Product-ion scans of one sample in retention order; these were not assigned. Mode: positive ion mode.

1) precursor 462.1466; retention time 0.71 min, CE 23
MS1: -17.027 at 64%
121.9596, 75;
210.2484, 79;
228.9705, 92;
313.9758, 95;
373.7267, 100

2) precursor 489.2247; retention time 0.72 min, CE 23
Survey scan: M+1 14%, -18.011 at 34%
62.0009, 5;
69.9923, 5;
73.9302, 5;
87.9068, 5;
202.0896, 11;
228.9660, 13;
418.9950, 7;
489.2255, 100

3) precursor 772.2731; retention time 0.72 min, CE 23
80.9480, 100;
88.8987, 68;
104.0053, 88;
105.8871, 65;
187.1180, 70;
203.1318, 68;
239.2972, 69;
270.9026, 66;
286.8294, 80;
288.9390, 66;
344.2174, 64;
399.1185, 69;
460.5272, 65;
489.0052, 67;
512.6837, 71;
698.4434, 82;
706.2411, 81

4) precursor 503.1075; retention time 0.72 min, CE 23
53.8915, 40;
88.9783, 45;
157.1972, 33;
228.9717, 43;
281.0510, 51;
299.0622, 100;
354.6889, 41;
415.0358, 91

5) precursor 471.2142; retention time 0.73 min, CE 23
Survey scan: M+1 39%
68.9649, 15;
110.8924, 12;
181.9672, 16;
209.2636, 13;
284.7390, 13;
320.0009, 13;
439.0830, 13;
471.2135, 100

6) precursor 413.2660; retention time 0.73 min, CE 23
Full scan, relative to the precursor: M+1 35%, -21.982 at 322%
52.0381, 13;
73.9781, 12;
189.1491, 12;
202.0896, 24;
228.9707, 13;
236.7952, 11;
241.0249, 12;
413.2666, 100

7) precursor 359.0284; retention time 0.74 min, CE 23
62.6639, 81;
65.1494, 82;
88.9782, 100;
93.5910, 74;
113.4999, 85;
115.7581, 82;
115.9473, 97;
193.6308, 73;
228.9644, 97

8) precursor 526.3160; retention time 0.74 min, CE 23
72.8852, 65;
88.9784, 100;
94.9066, 70;
141.0195, 71;
245.9471, 68;
252.9811, 68;
290.1461, 62

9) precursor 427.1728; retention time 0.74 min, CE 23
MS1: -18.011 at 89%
59.0807, 16;
77.0288, 18;
158.8419, 15;
208.1996, 14;
427.1740, 100

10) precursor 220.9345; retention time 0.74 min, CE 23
90.9768, 100;
202.0894, 46

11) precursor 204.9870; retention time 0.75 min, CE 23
88.9782, 20;
103.9365, 11;
204.9873, 100

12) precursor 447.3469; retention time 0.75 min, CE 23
70.9362, 47;
121.0543, 43;
132.0562, 44;
144.8660, 50;
202.0896, 100;
294.1075, 49;
303.7483, 43;
311.7847, 54;
412.7126, 53;
429.1434, 58

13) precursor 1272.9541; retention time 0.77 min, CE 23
202.0780, 100;
210.7539, 18;
216.7641, 17;
309.8840, 16;
331.0223, 20;
514.4407, 16;
551.0338, 17;
597.5526, 19;
701.4390, 18;
1085.6365, 17;
1205.6287, 19

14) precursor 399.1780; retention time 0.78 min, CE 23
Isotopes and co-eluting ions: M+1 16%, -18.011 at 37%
54.0360, 2;
62.0901, 2;
182.1407, 2;
202.0777, 16;
239.8255, 2;
263.3319, 2;
305.0161, 2;
399.1775, 100

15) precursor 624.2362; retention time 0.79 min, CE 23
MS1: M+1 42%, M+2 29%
175.9275, 18;
202.0777, 100;
303.0279, 20;
600.2999, 25

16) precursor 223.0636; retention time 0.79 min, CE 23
103.8562, 17;
198.1722, 16;
202.0781, 70;
223.0634, 100

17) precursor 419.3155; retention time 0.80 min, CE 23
56.0413, 24;
75.9670, 19;
88.9781, 25;
104.9758, 24;
188.2122, 21;
189.0854, 23;
202.0779, 100;
203.0816, 27;
275.3416, 22;
310.9638, 23;
341.8917, 20;
376.9276, 22;
400.0229, 21

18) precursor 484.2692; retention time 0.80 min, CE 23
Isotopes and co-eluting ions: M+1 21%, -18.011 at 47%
69.1637, 27;
103.8116, 22;
104.2032, 21;
114.3433, 23;
161.0744, 21;
484.2712, 100

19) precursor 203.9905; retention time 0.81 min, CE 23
55.9673, 14;
88.9785, 21;
97.8823, 16;
203.9903, 100

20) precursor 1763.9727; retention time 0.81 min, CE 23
342.4804, 90;
564.1140, 88;
818.2511, 90;
1208.2142, 79;
1210.2378, 83;
1479.1823, 100;
1504.6783, 83

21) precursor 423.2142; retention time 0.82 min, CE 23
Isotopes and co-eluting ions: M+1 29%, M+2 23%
72.9640, 4;
133.1687, 5;
293.3197, 5;
423.2135, 100

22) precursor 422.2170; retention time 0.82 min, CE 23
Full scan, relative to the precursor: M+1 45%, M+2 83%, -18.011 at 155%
58.5609, 71;
62.2619, 75;
62.7800, 76;
83.1553, 65;
99.9978, 71;
117.7422, 70;
223.8951, 75;
228.9695, 100;
291.5485, 74;
320.4291, 71

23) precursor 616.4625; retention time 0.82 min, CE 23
74.5233, 100;
119.0781, 87;
123.0635, 92;
181.5032, 81;
189.4312, 85;
370.0168, 84

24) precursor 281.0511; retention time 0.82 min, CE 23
50.0121, 26;
99.9677, 23;
101.8831, 30;
103.0181, 24;
148.9009, 30;
201.0132, 30;
281.0512, 100

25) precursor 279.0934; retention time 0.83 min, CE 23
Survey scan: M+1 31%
58.5370, 5;
61.1347, 5;
109.7446, 6;
187.6379, 5;
190.1644, 5;
216.1078, 5;
279.0932, 100

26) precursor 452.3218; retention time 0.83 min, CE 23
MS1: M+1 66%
88.9782, 25;
103.0391, 21;
173.1516, 20;
226.8598, 19;
228.9636, 100;
377.1782, 21

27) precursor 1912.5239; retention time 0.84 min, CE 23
212.3289, 73;
227.5292, 68;
354.1821, 72;
478.1237, 77;
520.3441, 69;
589.6626, 75;
855.0638, 78;
999.2852, 100;
1095.9471, 79

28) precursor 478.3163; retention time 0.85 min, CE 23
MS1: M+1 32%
51.9411, 84;
77.9536, 76;
84.1155, 77;
152.0156, 84;
195.1390, 77;
321.9588, 86;
342.8121, 100;
424.7876, 77

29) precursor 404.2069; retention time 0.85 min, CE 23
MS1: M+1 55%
66.0603, 79;
70.9959, 93;
148.8307, 84;
182.0182, 80;
222.8025, 100;
227.7792, 82;
293.1361, 90

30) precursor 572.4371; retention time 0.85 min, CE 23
76.0756, 78;
82.1158, 81;
208.0585, 100;
246.0949, 82;
308.9195, 80;
320.1086, 81;
348.9510, 89;
530.6054, 81

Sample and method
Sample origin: Homo sapiens
Acquired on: Thermo Orbitrap Exploris 240
Material: cultured fibroblast cells
Strain: HFF-hTERT fibroblasts
Treatment: mock infection
Time: 24 hours post infection
Sample: chromatography: Reversed phase; Phenomenex Kinetex C18 (100 x 2.1mm,2.6um); infection status: Uninfected
Data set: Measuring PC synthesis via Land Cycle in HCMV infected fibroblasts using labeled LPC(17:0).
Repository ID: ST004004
